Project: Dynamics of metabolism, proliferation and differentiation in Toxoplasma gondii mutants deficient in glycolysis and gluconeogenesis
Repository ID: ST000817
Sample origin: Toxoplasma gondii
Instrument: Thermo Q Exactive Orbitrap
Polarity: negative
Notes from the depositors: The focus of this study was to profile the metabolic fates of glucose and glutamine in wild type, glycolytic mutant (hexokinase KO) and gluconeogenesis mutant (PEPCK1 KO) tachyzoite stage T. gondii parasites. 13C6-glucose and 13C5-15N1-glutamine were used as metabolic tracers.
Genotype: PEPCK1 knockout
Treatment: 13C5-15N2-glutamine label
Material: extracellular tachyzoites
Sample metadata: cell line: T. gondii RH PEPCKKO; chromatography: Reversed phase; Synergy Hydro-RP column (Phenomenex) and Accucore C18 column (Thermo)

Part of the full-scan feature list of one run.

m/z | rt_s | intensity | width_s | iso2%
127.039 | 1021 | 7.5e5 | 3 | -
380.272 | 1021 | 3.9e6 | 12 | -
655.437 | 1021 | 1.3e6 | 17 | -
770.496 | 1021 | 8.4e5 | 7 | 10
599.322 | 1021 | 4.4e5 | 10 | -
381.266 | 1021 | 4.3e5 | 4 | -
784.512 | 1021 | 4.1e5 | 6 | 19
371.237 | 1021 | 3.9e5 | 10 | -
832.608 | 1021 | 4.7e5 | 6 | -
171.102 | 1021 | 5.0e5 | 68 | -
379.269 | 1022 | 1.6e7 | 13 | -
381.275 | 1022 | 4.3e5 | 8 | -
250.145 | 1022 | 3.9e5 | 28 | -
597.305 | 1023 | 1.4e6 | 10 | -
379.156 | 1026 | 1.7e6 | 84 | -
384.936 | 1026 | 1.6e6 | 9 | -
393.172 | 1026 | 1.0e6 | 23 | -
520.911 | 1026 | 7.3e5 | 8 | -
374.907 | 1026 | 7.3e5 | 9 | -
442.894 | 1026 | 5.9e5 | 10 | -
588.899 | 1026 | 5.0e5 | 8 | -
510.882 | 1026 | 4.3e5 | 10 | -
127.075 | 1026 | 4.2e5 | 43 | -
248.960 | 1026 | 2.8e6 | 10 | 3
316.948 | 1026 | 2.6e6 | 10 | 2
306.919 | 1026 | 1.0e6 | 12 | -
238.931 | 1026 | 8.2e5 | 14 | -
127.039 | 1026 | 8.0e5 | 4 | -
102.956 | 1026 | 6.9e5 | 20 | -
183.065 | 1026 | 4.5e5 | 70 | -
461.160 | 1026 | 4.3e5 | 13 | -
515.132 | 1026 | 4.0e5 | 10 | -
112.984 | 1026 | 1.1e7 | 19 | -
159.065 | 1026 | 8.2e5 | 27 | -
129.018 | 1026 | 4.3e5 | 7 | -
157.050 | 1027 | 6.9e5 | 62 | -
447.144 | 1027 | 7.1e5 | 15 | -
452.923 | 1028 | 1.1e6 | 9 | -
127.039 | 1029 | 7.8e5 | 7 | -
171.027 | 1030 | 3.8e5 | 14 | -
711.221 | 1031 | 3.8e5 | 9 | -
627.406 | 1034 | 2.7e6 | 1 | 17
617.377 | 1034 | 5.9e5 | 2 | 44
178.880 | 1037 | 5.1e6 | 7 | -
180.878 | 1037 | 2.1e6 | 7 | 9
127.039 | 1038 | 7.5e5 | 6 | -
158.846 | 1041 | 6.6e5 | 9 | -
148.949 | 1041 | 5.9e5 | 10 | 42
160.841 | 1042 | 9.6e6 | 9 | -
162.838 | 1042 | 9.2e6 | 9 | 30
134.864 | 1042 | 8.2e6 | 60 | -
157.871 | 1042 | 7.6e6 | 10 | -
132.867 | 1042 | 7.5e6 | 60 | -
136.862 | 1042 | 2.6e6 | 57 | -
158.978 | 1042 | 2.2e6 | 16 | -
183.848 | 1042 | 1.3e6 | 8 | -
185.845 | 1042 | 8.6e5 | 8 | -
205.839 | 1042 | 6.8e5 | 6 | -
231.931 | 1042 | 6.3e5 | 27 | -
207.836 | 1042 | 6.1e5 | 8 | -
494.106 | 1042 | 4.9e5 | 3 | 66
226.966 | 1042 | 4.8e5 | 12 | -
257.819 | 1042 | 4.7e5 | 4 | -
255.822 | 1042 | 4.3e5 | 5 | -
155.873 | 1042 | 9.9e6 | 12 | -
171.065 | 1042 | 2.0e6 | 38 | -
185.081 | 1042 | 1.6e6 | 62 | -
159.868 | 1042 | 1.5e6 | 10 | -
214.072 | 1042 | 1.3e6 | 3 | -
322.130 | 1042 | 1.3e6 | 3 | -
197.807 | 1042 | 1.1e6 | 2 | -
223.798 | 1042 | 1.1e6 | 2 | -
195.810 | 1042 | 9.3e5 | 2 | -
221.800 | 1042 | 7.8e5 | 2 | -
225.796 | 1042 | 5.5e5 | 3 | -
199.804 | 1042 | 5.3e5 | 2 | -
246.805 | 1042 | 3.8e5 | 3 | -
189.931 | 1043 | 5.6e5 | 15 | -
189.857 | 1043 | 3.9e5 | 14 | -
187.860 | 1044 | 6.4e5 | 12 | -
170.870 | 1045 | 1.6e6 | 47 | -
172.867 | 1045 | 1.1e6 | 48 | -
192.928 | 1045 | 6.8e5 | 17 | -
176.825 | 1045 | 5.7e5 | 14 | -
215.868 | 1045 | 4.6e5 | 73 | -
154.973 | 1046 | 1.5e6 | 43 | -
138.859 | 1046 | 4.2e5 | 56 | -
170.832 | 1047 | 8.6e6 | 12 | 73
168.835 | 1047 | 5.6e6 | 12 | -
164.926 | 1047 | 2.9e6 | 30 | -
174.828 | 1047 | 2.2e6 | 5 | -
126.880 | 1047 | 1.3e6 | 43 | -
128.877 | 1047 | 1.0e6 | 22 | -
193.839 | 1047 | 8.3e5 | 8 | -
191.842 | 1047 | 6.5e5 | 10 | -
141.867 | 1047 | 4.1e5 | 10 | -
127.039 | 1047 | 8.6e5 | 36 | -
288.937 | 1047 | 8.2e5 | 13 | -
294.886 | 1047 | 4.6e5 | 19 | -
173.117 | 1047 | 4.0e5 | 20 | -
